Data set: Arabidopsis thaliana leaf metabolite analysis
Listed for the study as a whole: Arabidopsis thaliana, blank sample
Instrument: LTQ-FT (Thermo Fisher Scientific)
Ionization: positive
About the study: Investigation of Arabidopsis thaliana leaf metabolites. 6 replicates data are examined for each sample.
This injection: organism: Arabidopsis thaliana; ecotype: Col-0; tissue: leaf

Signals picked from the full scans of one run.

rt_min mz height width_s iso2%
52.78 310.000 1.4e4 12 -
52.78 797.491 1.1e4 5 -
52.79 471.105 1.1e4 15 -
52.81 1123.583 1.3e4 5 -
52.90 376.040 3.2e4 7 -
52.96 1121.640 2.4e4 13 -
52.96 1123.566 1.1e4 15 -
52.97 937.583 8.0e3 4 -
53.05 1109.663 1.8e4 32 -
53.08 309.004 1.2e4 5 -
53.09 309.999 4.1e4 4 -
53.20 1123.776 1.2e4 24 -
53.20 1254.533 1.2e4 15 -
53.25 1118.722 2.0e4 16 -
53.25 1141.657 2.0e4 4 -
53.28 1122.642 1.7e4 22 -
53.31 380.032 2.1e4 17 -
53.34 1123.388 8.6e3 6 -
53.40 311.995 2.5e4 45 -
53.46 1121.641 2.3e4 23 -
53.46 1123.773 1.7e4 26 -
53.46 376.041 9.7e3 8 -
53.47 953.432 2.0e4 9 -
53.47 1119.727 1.6e4 7 -
53.56 1122.642 1.7e4 6 -
53.56 609.291 1.2e4 11 -
53.67 857.502 2.4e4 13 -
53.70 821.406 1.8e4 8 -
53.76 811.418 2.5e4 35 -
53.76 1124.770 9.9e3 6 -
53.79 271.188 3.1e4 52 -
53.81 378.039 1.2e4 15 -
53.96 821.408 9.4e3 7 -
54.02 1123.571 1.4e4 44 -
54.02 309.004 1.3e4 17 -
54.09 271.188 2.8e4 13 -
54.09 311.995 2.7e4 44 -
54.12 1122.642 1.6e4 7 -
54.18 607.265 2.9e4 53 -
54.18 1123.530 1.0e4 10 -
54.18 235.195 5.9e3 8 -
54.21 271.188 2.2e4 8 -
54.28 1110.667 1.2e4 8 -
54.28 609.291 9.9e3 8 -
54.31 1122.640 1.2e4 4 -
54.32 271.188 3.0e4 11 -
54.35 811.417 2.1e4 23 -
54.35 1123.585 1.0e4 7 -
54.41 1081.610 2.1e4 7 -
54.41 1118.723 1.9e4 32 -
54.43 378.039 1.0e4 4 -
54.50 1121.640 2.1e4 28 -
54.52 376.041 8.5e3 11 -
54.53 311.001 1.7e4 15 -
54.56 635.392 2.8e4 12 -
54.58 380.032 2.0e4 29 -
54.62 1122.643 1.2e4 16 -
54.62 1123.562 1.1e4 26 -
54.62 1119.724 1.1e4 11 -
54.62 1123.478 8.5e3 6 -
54.65 271.188 3.8e4 16 -
54.73 311.995 1.8e4 7 -
54.73 1123.569 1.3e4 11 -
54.74 775.533 1.8e4 26 -
54.74 1123.778 1.3e4 36 -
54.76 821.405 1.5e4 5 -
54.85 1123.531 8.8e3 13 -
54.87 1110.666 1.4e4 12 -
54.87 310.000 9.7e3 19 -
54.87 1124.583 8.1e3 9 -
54.88 1125.631 2.5e4 34 -
54.90 1081.609 2.0e4 15 -
54.90 308.003 9.0e3 7 -
54.91 1127.690 2.2e4 20 -
54.93 1122.641 1.2e4 9 -
54.96 1123.585 1.3e4 13 -
54.97 1123.567 9.4e3 6 -
55.05 1118.723 2.0e4 6 -
55.05 311.995 1.7e4 5 -
55.05 605.249 1.4e4 6 22
55.05 309.993 3.3e3 7 -
55.05 307.996 2.5e3 7 -
55.07 309.004 4.8e3 8 -
55.07 311.001 3.9e3 9 -
55.12 811.421 2.2e3 7 -
55.14 365.106 6.2e3 6 -
55.15 641.272 2.9e3 6 -
55.17 324.207 2.0e3 7 -
55.19 818.414 2.5e3 7 -
55.22 381.080 1.4e4 7 -
55.36 421.921 2.3e4 10 -
55.39 829.394 6.4e3 15 -
55.40 405.948 8.7e3 12 -
55.40 308.001 7.0e3 7 -
55.40 311.995 2.6e3 10 -
55.42 607.266 3.0e4 8 -
55.42 810.415 1.9e4 11 -
55.54 848.371 3.7e4 6 -
55.54 821.407 3.5e4 6 -
55.54 840.384 3.0e4 3 -
55.54 810.889 2.4e4 34 -
55.54 1001.891 1.9e4 6 -
55.54 818.931 1.5e4 7 -
55.54 810.968 6.0e3 7 -
55.56 834.911 1.5e4 7 -
55.56 553.931 1.4e4 11 -
55.59 810.582 3.4e3 8 -
55.61 235.181 1.1e4 6 -
55.61 647.237 9.4e3 12 -
55.62 811.374 4.5e3 7 -
55.64 267.951 2.5e4 18 -
55.64 265.954 2.3e4 10 -
55.65 626.345 7.8e3 11 -
55.65 397.213 5.6e3 6 -
55.65 609.247 4.8e3 4 -
55.67 609.264 3.3e4 23 -
55.67 280.006 8.3e3 9 -
55.67 609.311 4.2e3 4 -
55.68 311.995 3.4e4 9 -
55.68 282.003 6.8e3 4 -
55.72 1256.514 8.1e3 17 -
55.72 680.349 7.8e3 9 -
55.76 608.279 3.8e3 8 -
55.78 265.954 2.2e4 17 -
55.79 269.948 8.8e3 19 -
55.84 309.993 6.6e3 18 -
55.87 810.466 3.8e3 8 -
55.89 307.996 7.3e3 54 -
55.93 267.951 2.4e4 11 -
55.93 809.409 5.5e3 9 -
55.95 812.920 7.5e3 9 -
55.98 609.331 3.8e3 9 -
56.03 235.181 1.4e4 30 -
56.05 269.948 7.8e3 6 -
56.06 267.951 2.6e4 26 -
56.06 222.948 6.2e3 8 -
56.08 265.954 2.7e4 20 -
56.11 282.003 7.6e3 11 -
56.15 612.291 7.6e3 5 -
56.17 269.948 8.5e3 6 -
56.18 311.996 1.0e4 3 -
56.26 1255.510 8.9e3 52 -
56.28 612.291 5.8e3 8 -
56.31 607.250 3.2e3 7 -
56.32 810.361 5.6e3 6 -
56.34 810.889 2.3e4 29 -
56.34 647.237 9.9e3 8 -
56.34 819.417 8.6e3 9 -
56.37 311.995 2.9e4 14 -
56.37 608.268 1.7e4 20 -
56.37 625.276 1.5e4 15 -
56.37 626.345 8.8e3 16 -
56.39 280.006 7.2e3 13 -
56.50 816.984 1.1e4 7 -
56.50 810.467 9.8e3 37 -
56.51 309.992 6.2e3 7 -
56.53 265.954 2.3e4 16 -
56.53 812.422 1.4e4 30 -
56.56 235.181 7.3e3 10 -
56.56 647.237 6.6e3 9 -
56.57 267.951 2.2e4 7 -
56.57 269.948 1.0e4 5 -
56.64 810.968 6.0e3 9 -
56.64 609.324 3.9e3 21 -
56.65 814.987 6.9e3 9 -
56.65 222.948 5.8e3 10 -
56.68 607.279 2.5e4 7 -
56.78 265.954 2.2e4 11 -
56.82 307.996 5.7e3 16 -
56.85 819.415 1.1e4 7 -
56.85 235.181 9.3e3 11 -
56.86 309.993 5.2e3 7 -
